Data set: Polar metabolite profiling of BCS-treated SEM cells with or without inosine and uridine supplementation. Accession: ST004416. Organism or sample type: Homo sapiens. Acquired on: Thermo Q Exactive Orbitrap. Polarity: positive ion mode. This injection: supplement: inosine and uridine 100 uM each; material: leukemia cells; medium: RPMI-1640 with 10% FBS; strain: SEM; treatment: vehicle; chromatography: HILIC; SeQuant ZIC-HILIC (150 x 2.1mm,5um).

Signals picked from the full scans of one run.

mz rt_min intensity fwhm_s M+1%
904.588 1.96 2.5e6 25 51
772.583 1.96 2.2e6 33 49
747.608 1.96 2.2e6 40 -
756.551 1.96 1.3e6 26 -
918.597 1.96 1.2e6 22 -
766.572 1.96 1.0e6 30 42
750.540 1.96 1.0e6 32 -
746.526 1.96 8.3e5 23 -
727.964 1.96 7.7e5 21 -
667.443 1.96 7.6e5 25 58
762.527 1.96 7.5e5 23 53
796.582 1.96 7.4e5 26 52
896.072 1.96 7.3e5 26 -
771.990 1.96 7.3e5 24 -
692.557 1.96 7.2e5 26 -
760.583 1.98 4.8e7 32 47
786.599 1.98 3.1e7 34 50
732.553 1.98 1.8e7 33 49
758.567 1.98 1.2e7 31 46
810.599 1.98 1.1e7 31 53
808.584 1.98 8.4e6 31 54
784.583 1.98 6.3e6 32 46
704.577 1.98 5.3e6 28 27
768.551 1.98 4.3e6 48 52
706.537 1.98 3.9e6 31 43
834.601 1.98 3.4e6 33 52
783.571 1.98 3.2e6 30 -
796.619 1.98 3.1e6 31 50
832.586 1.98 3.0e6 30 -
829.531 1.98 3.0e6 22 -
808.019 1.98 3.0e6 21 -
836.613 1.98 2.8e6 29 46
774.598 1.98 2.5e6 26 46
814.630 1.98 2.4e6 46 62
84.508 1.98 2.3e6 31 -
768.588 1.98 2.0e6 31 55
744.589 1.98 1.8e6 28 49
774.635 1.98 1.8e6 41 -
698.458 1.98 1.5e6 22 -
87.399 1.98 1.5e6 32 -
719.576 1.98 1.5e6 28 73
766.535 1.98 1.5e6 37 60
873.555 1.98 1.4e6 21 -
733.483 1.98 1.2e6 20 -
631.914 1.98 1.2e6 30 -
718.537 1.98 1.1e6 36 -
770.602 1.98 1.1e6 34 -
757.472 1.98 9.1e5 24 -
400.254 1.98 8.8e5 26 -
530.017 1.98 8.6e5 25 -
875.575 1.98 8.5e5 21 -
700.571 1.98 8.4e5 22 -
787.527 1.98 8.3e5 25 -
716.558 1.98 8.2e5 31 -
814.556 1.98 7.6e5 26 -
87.511 1.98 7.0e5 36 -
788.614 2.00 2.4e7 34 45
746.568 2.00 4.8e6 32 41
446.992 2.00 4.5e6 49 19
744.553 2.00 2.2e6 33 56
559.032 2.00 1.8e6 24 -
701.556 2.00 1.6e6 24 34
724.526 2.00 1.4e6 25 40
838.628 2.00 1.3e6 32 56
704.524 2.00 1.2e6 26 48
84.620 2.00 1.1e6 31 -
731.541 2.00 1.1e6 30 -
572.021 2.00 1.0e6 26 -
711.468 2.00 1.0e6 25 90
87.623 2.00 1.0e6 32 -
780.550 2.00 9.0e5 31 54
543.006 2.00 8.3e5 30 -
490.832 2.00 7.5e5 26 -
778.571 2.00 7.3e5 17 -
474.009 2.02 1.0e7 20 21
752.556 2.02 2.6e6 45 47
870.994 2.02 1.4e6 51 51
512.343 2.02 1.3e6 25 62
748.615 2.02 1.0e6 32 -
827.002 2.02 8.9e5 23 -
81.394 2.02 8.4e5 32 -
800.614 2.02 7.9e5 32 65
787.008 2.02 7.6e5 22 -
650.437 2.02 7.4e5 31 -
442.037 2.04 8.9e7 20 18
703.573 2.04 1.3e7 29 -
746.605 2.04 4.7e6 33 -
406.999 2.04 4.4e6 20 14
718.573 2.04 2.9e6 30 -
830.542 2.04 2.2e6 24 32
542.337 2.04 2.2e6 23 -
874.570 2.04 1.7e6 26 -
530.288 2.04 1.3e6 23 36
866.036 2.04 1.2e6 14 48
689.955 2.04 9.4e5 17 -
962.622 2.04 8.8e5 25 -
702.499 2.04 8.4e5 23 -
816.643 2.04 7.8e5 21 -
791.621 2.04 7.1e5 38 -
557.680 2.04 7.0e5 23 -
760.460 2.06 3.4e6 23 72
434.312 2.06 1.8e6 29 25
772.619 2.06 1.7e6 30 49
483.635 2.06 1.7e6 26 98
804.487 2.06 1.5e6 22 91
378.968 2.06 1.4e6 20 -
813.681 2.06 1.2e6 26 56
775.639 2.06 9.3e5 37 -
343.187 2.06 7.6e5 23 -
675.542 2.06 7.3e5 23 -
673.911 2.06 7.3e5 25 -
393.286 2.08 1.0e7 28 25
716.434 2.08 6.1e6 23 70
738.447 2.08 4.7e6 23 70
376.259 2.08 4.6e6 29 22
425.010 2.08 3.6e6 20 18
673.410 2.08 2.5e6 23 -
629.385 2.08 2.1e6 22 -
862.624 2.08 1.3e6 31 -
800.021 2.08 9.9e5 21 -
571.687 2.08 9.2e5 25 -
586.362 2.08 8.7e5 25 -
534.858 2.08 7.5e5 24 -
650.395 2.10 8.4e6 24 70
672.408 2.10 8.3e6 24 68
694.420 2.10 8.0e6 24 74
540.330 2.10 3.2e6 22 56
782.974 2.10 1.8e6 21 57
868.509 2.10 1.6e6 23 49
826.498 2.10 1.1e6 23 47
912.536 2.10 8.3e5 20 -
557.011 2.12 1.3e6 28 85
513.655 2.12 1.0e6 24 -
384.295 2.12 9.5e5 26 -
423.275 2.12 8.5e5 22 48
522.356 2.12 7.6e5 26 -
487.801 2.12 7.6e5 25 -
390.732 2.12 7.3e5 18 -
628.382 2.14 8.4e6 22 59
584.356 2.14 6.6e6 21 48
399.248 2.14 5.4e6 30 -
421.259 2.14 4.1e6 22 41
335.106 2.14 3.6e6 17 19
443.272 2.14 3.5e6 21 34
824.484 2.14 3.0e6 21 40
465.285 2.14 2.9e6 21 41
512.986 2.14 2.9e6 22 65
527.661 2.14 2.4e6 24 81
524.371 2.14 2.3e6 25 30
498.310 2.14 2.3e6 25 77
542.671 2.14 1.5e6 24 -
176.071 2.14 1.5e6 14 -
496.339 2.14 1.4e6 20 -
509.312 2.14 1.1e6 22 -
563.346 2.14 1.1e6 21 -
312.326 2.14 9.8e5 26 -
469.294 2.14 9.5e5 16 44
327.008 2.14 9.3e5 29 -
289.212 2.14 7.9e5 13 -
315.122 2.14 7.5e5 18 -
629.886 2.14 7.1e5 20 -
606.370 2.16 7.5e6 23 62
780.457 2.16 4.2e6 21 40
160.043 2.16 2.8e6 15 -
782.472 2.16 2.1e6 25 -
496.304 2.16 1.4e6 17 45
740.463 2.16 1.3e6 23 -
368.720 2.16 1.0e6 21 -
329.005 2.16 9.9e5 28 -
226.180 2.18 2.6e7 15 14
244.190 2.18 1.5e7 16 15
562.343 2.18 4.4e6 22 62
518.318 2.18 2.5e6 20 51
487.299 2.18 1.5e6 22 -
379.248 2.18 1.2e6 20 48
180.175 2.18 1.0e6 13 -
346.706 2.18 9.6e5 15 -
474.292 2.18 7.4e5 16 -
302.243 2.18 7.3e5 21 -
692.405 2.19 8.8e6 20 37
736.432 2.19 6.0e6 20 36
377.233 2.19 3.7e6 21 43
696.436 2.19 2.1e6 22 -
355.220 2.19 2.1e6 18 33
399.748 2.19 1.8e6 21 -
357.235 2.19 1.0e6 23 -
401.262 2.19 1.0e6 20 -
163.075 2.19 8.8e5 48 -
225.196 2.19 7.2e5 21 -
648.379 2.21 9.6e6 20 34
212.165 2.21 6.6e6 13 13
564.359 2.21 5.9e6 16 27
608.385 2.21 4.8e6 18 27
652.411 2.21 3.6e6 20 -
230.175 2.21 2.7e6 13 -
309.227 2.21 1.2e6 24 -
208.170 2.21 9.2e5 15 -
784.489 2.21 8.5e5 23 -
604.354 2.23 9.5e6 18 31
560.327 2.23 9.2e6 15 28
520.333 2.23 6.4e6 15 24
516.302 2.25 6.9e6 13 23
198.185 2.25 1.3e6 24 -
468.959 2.25 1.2e6 24 -
343.295 2.27 1.1e7 10 20
476.306 2.27 6.4e6 14 25
432.280 2.27 6.0e6 11 21
149.060 2.27 2.4e6 25 -
240.232 2.27 1.5e6 11 -
251.185 2.27 1.3e6 17 -
258.170 2.27 7.8e5 14 -
124.087 2.29 6.6e6 8 -
388.254 2.29 5.9e6 10 16
241.170 2.29 5.4e6 21 26
472.275 2.29 4.3e6 10 25
198.149 2.29 4.0e6 8 -
315.264 2.29 2.7e6 12 22
428.249 2.29 2.0e6 10 22
216.159 2.29 1.4e6 8 -
240.162 2.29 1.1e6 24 -
216.196 2.29 1.0e6 16 -
214.180 2.29 9.7e5 39 -
344.227 2.31 4.4e6 14 13
327.201 2.31 7.8e5 10 -
321.086 2.31 7.4e5 17 -
470.068 2.33 8.9e6 30 22
300.201 2.37 2.1e6 21 -
283.175 2.37 1.6e6 18 -
239.066 2.39 4.3e6 15 13
184.170 2.39 1.3e6 18 -
239.149 2.42 6.9e6 20 11
287.232 2.42 3.6e6 21 16
462.966 2.44 1.0e6 53 -
184.133 2.44 7.9e5 17 -
87.399 2.44 7.6e5 8 -
256.175 2.46 1.5e6 18 -
195.123 2.52 5.4e6 20 8
303.120 2.58 2.1e6 15 12
114.091 2.58 1.8e6 13 -
229.084 2.58 8.9e5 13 -
142.123 2.60 8.0e5 23 -
167.082 2.64 3.4e6 15 8
170.118 2.64 2.2e6 22 11
188.128 2.64 8.1e5 20 -
151.096 2.69 2.7e6 12 7
170.045 2.77 1.8e6 15 10
246.170 2.77 7.3e5 22 -
188.055 2.81 1.1e6 14 -
502.041 2.91 1.2e6 6 -
466.907 2.92 2.7e6 14 16
878.876 2.92 1.3e6 12 33
477.950 2.94 3.3e6 28 17
450.933 2.96 1.1e7 13 17
123.055 2.96 1.6e6 10 -
873.921 2.96 1.1e6 13 45
239.066 2.98 4.6e6 22 11
846.903 2.98 8.4e5 13 38
232.154 3.02 5.3e6 15 11
448.976 3.02 2.7e6 41 -
165.048 3.06 9.9e5 16 -
127.039 3.08 5.1e6 16 6
410.940 3.08 1.9e6 39 19
353.116 3.08 1.2e6 46 -
445.952 3.08 7.9e5 30 -
446.010 3.08 7.1e5 48 -
289.091 3.10 6.0e6 16 13
445.977 3.12 1.2e8 43 18
257.076 3.14 9.8e6 36 11
220.118 3.15 9.7e6 47 -
185.092 3.15 6.8e6 15 9
647.458 3.17 8.2e6 94 48
221.121 3.21 9.1e5 47 -
343.113 3.31 1.4e6 24 19
211.118 3.33 1.9e6 20 10
170.081 3.33 1.8e6 15 12
470.068 3.37 2.0e6 5 -
120.081 3.56 1.2e6 6 -
180.087 3.58 4.3e6 28 8
136.062 3.61 7.2e5 5 -
470.068 3.73 3.2e6 9 -
118.086 3.73 2.8e6 18 -
255.043 3.73 1.7e6 5 -
143.082 3.73 1.6e6 16 7
354.336 3.73 1.1e6 5 -
474.010 3.73 9.2e5 5 -
663.453 3.73 9.0e5 5 -
166.086 3.83 1.0e7 30 11
136.062 3.83 4.8e6 17 6
117.085 3.83 2.0e6 6 -
129.105 3.84 9.5e6 32 -
120.081 3.84 5.0e6 33 8
172.106 3.84 1.2e6 26 -
128.101 3.88 8.9e5 31 -
176.113 3.90 1.6e7 32 -
114.066 3.90 2.3e6 16 4
175.110 3.90 1.5e6 29 -
117.085 3.92 2.6e6 10 5
126.101 3.92 7.7e5 29 -
289.055 3.94 3.6e6 30 -
139.119 4.02 8.2e5 5 -
124.087 4.04 2.3e6 7 5
130.159 4.17 4.8e6 77 -
86.096 4.17 2.3e6 7 -
663.453 4.17 9.7e5 5 -
124.087 4.19 7.2e5 7 -
413.995 4.21 4.0e6 58 -
255.043 4.21 1.4e6 5 -
89.997 4.23 1.0e6 51 -
118.086 4.29 1.2e6 10 -
137.046 4.31 1.6e6 8 -
92.110 4.32 1.4e6 17 -
148.060 4.32 1.3e6 24 -
204.123 4.34 2.1e6 25 -
414.005 4.36 2.6e8 64 18
378.968 4.36 3.4e6 63 -
89.997 4.36 1.1e6 11 -
809.977 4.38 2.3e7 66 37
124.087 4.38 8.4e5 13 -
414.034 4.40 1.3e6 64 -
173.092 4.44 1.1e6 30 11
130.159 4.54 5.0e6 10 -
92.110 4.54 1.7e6 9 -
129.105 4.61 2.0e6 10 -
192.087 4.63 2.6e6 28 7
202.071 4.65 1.2e6 24 -
187.180 4.67 2.2e6 20 11
138.116 4.67 8.5e5 21 -
528.074 4.67 8.1e5 24 28
132.102 4.69 3.1e7 10 0
139.119 4.69 1.9e7 21 -
86.096 4.69 9.8e6 21 -
92.110 4.69 4.3e6 21 -
133.105 4.69 2.2e6 21 4
148.060 4.69 1.2e6 42 -
130.159 4.71 6.2e6 10 -
118.086 4.77 3.4e7 21 0
263.076 4.77 2.2e6 53 -
119.090 4.77 2.1e6 6 10
150.058 4.77 2.0e6 6 -
245.065 4.77 1.1e6 46 11
156.072 4.78 4.1e6 6 -
138.049 4.80 1.8e6 6 -
130.159 4.84 7.4e6 13 -
156.072 4.88 1.1e7 6 -
150.058 4.88 5.4e6 7 -
138.049 4.92 4.7e6 7 -
127.061 4.96 8.5e5 22 -
150.058 5.00 8.7e6 20 -
133.032 5.00 3.6e6 12 7
109.063 5.00 1.0e6 28 -
158.068 5.00 7.7e5 27 -
155.069 5.00 7.4e5 28 -
216.134 5.03 7.2e5 30 -
156.072 5.05 1.7e7 25 -
133.032 5.05 3.6e6 17 -
138.049 5.07 6.1e6 22 -
199.108 5.09 7.9e5 28 -
203.103 5.11 1.2e6 29 10
188.071 5.13 2.9e6 30 11
205.097 5.15 2.1e6 30 12
102.055 5.42 1.5e7 16 -
130.159 5.50 1.2e7 42 9
120.066 5.52 1.3e7 43 5
150.058 5.56 2.6e6 10 -
102.055 5.61 1.7e7 19 5
160.133 5.63 2.9e6 13 -
418.961 5.71 9.1e6 71 16
192.050 5.71 5.0e6 21 7
160.133 5.71 2.8e6 24 9
222.097 5.77 6.3e6 34 9
124.100 5.77 5.4e6 30 -
122.084 5.77 4.2e6 5 -
420.955 5.77 8.2e5 65 17
77.091 5.79 1.7e6 30 -
72.081 5.81 9.0e5 30 -
178.123 5.83 2.7e6 32 -
102.055 5.85 8.9e6 14 -
450.933 5.87 9.0e5 13 17
102.128 5.89 1.1e6 16 -
461.358 5.90 9.7e5 123 26
814.933 5.92 5.7e6 70 35
836.913 5.92 9.2e5 21 -
434.935 5.94 1.8e6 57 17
158.154 5.96 1.2e6 40 -
102.128 5.98 1.7e6 15 7
139.050 6.00 6.9e6 8 6
176.128 6.00 1.2e6 10 -
257.076 6.00 1.1e6 10 11
282.083 6.00 9.7e5 12 12
148.097 6.00 8.9e5 36 -
130.050 6.00 7.6e5 14 -
116.066 6.02 8.4e5 15 -
122.084 6.04 1.9e7 14 -
118.086 6.04 7.0e6 10 -
275.087 6.04 1.1e6 14 9
75.076 6.04 1.0e6 31 -
206.102 6.04 9.4e5 12 -
116.075 6.06 8.9e5 29 -
70.065 6.10 3.4e6 24 8
442.099 6.10 8.2e5 21 18
